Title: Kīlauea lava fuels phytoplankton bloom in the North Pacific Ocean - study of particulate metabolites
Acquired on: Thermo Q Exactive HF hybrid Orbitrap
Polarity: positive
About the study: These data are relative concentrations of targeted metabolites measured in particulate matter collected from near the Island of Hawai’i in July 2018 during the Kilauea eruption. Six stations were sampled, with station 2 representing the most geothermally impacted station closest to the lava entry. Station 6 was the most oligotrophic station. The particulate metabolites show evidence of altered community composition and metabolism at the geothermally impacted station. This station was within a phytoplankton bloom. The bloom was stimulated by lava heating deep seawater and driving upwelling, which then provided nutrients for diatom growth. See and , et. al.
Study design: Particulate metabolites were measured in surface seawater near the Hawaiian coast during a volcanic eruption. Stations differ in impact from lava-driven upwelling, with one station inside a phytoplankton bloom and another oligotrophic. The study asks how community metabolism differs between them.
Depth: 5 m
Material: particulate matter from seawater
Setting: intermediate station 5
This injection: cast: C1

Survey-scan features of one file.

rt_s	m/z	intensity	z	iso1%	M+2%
576	194.0215	6.4e4	-	-	-
576	297.2424	4.7e4	-	-	-
576	123.5475	4.5e4	-	-	-
576	304.6903	4.3e4	-	-	-
577	111.5221	4.6e4	-	-	-
577	99.0141	3.8e4	-	-	-
578	156.9906	1.9e5	-	-	-
578	188.5634	1.6e5	-	-	-
578	328.1416	5.6e4	-	-	-
578	258.2792	1.7e5	1	23	-
578	251.1642	8.9e4	-	-	-
578	102.0410	8.1e4	-	-	-
578	109.5244	5.6e4	-	-	-
578	122.5573	4.7e4	-	-	-
578	288.2897	4.3e5	1	18	-
578	122.5384	3.8e4	-	-	-
578	183.9884	3.6e4	-	-	-
580	200.9911	3.7e4	-	-	-
580	244.2636	3.8e4	-	-	-
581	119.0852	3.3e4	-	-	-
581	90.0088	3.3e4	-	-	-
581	222.6227	5.7e4	-	-	-
581	183.9885	4.0e4	-	-	-
582	156.9906	1.7e5	-	-	-
582	233.1900	6.4e4	-	-	-
582	209.0766	5.9e4	-	-	-
582	111.5221	5.0e4	-	-	-
582	111.0206	5.1e5	-	-	-
583	156.9907	1.7e5	-	-	-
583	222.6242	5.2e4	-	-	-
583	282.2064	4.0e4	-	-	-
583	92.5228	3.7e4	-	-	-
583	171.0345	3.0e5	-	-	-
583	102.0274	7.1e4	-	-	-
583	122.5377	4.0e4	-	-	-
584	111.0205	4.8e5	-	-	-
584	325.2010	6.2e4	-	-	-
584	200.9911	4.0e4	-	-	-
584	141.9834	3.9e4	-	-	-
584	126.5423	5.3e4	-	-	-
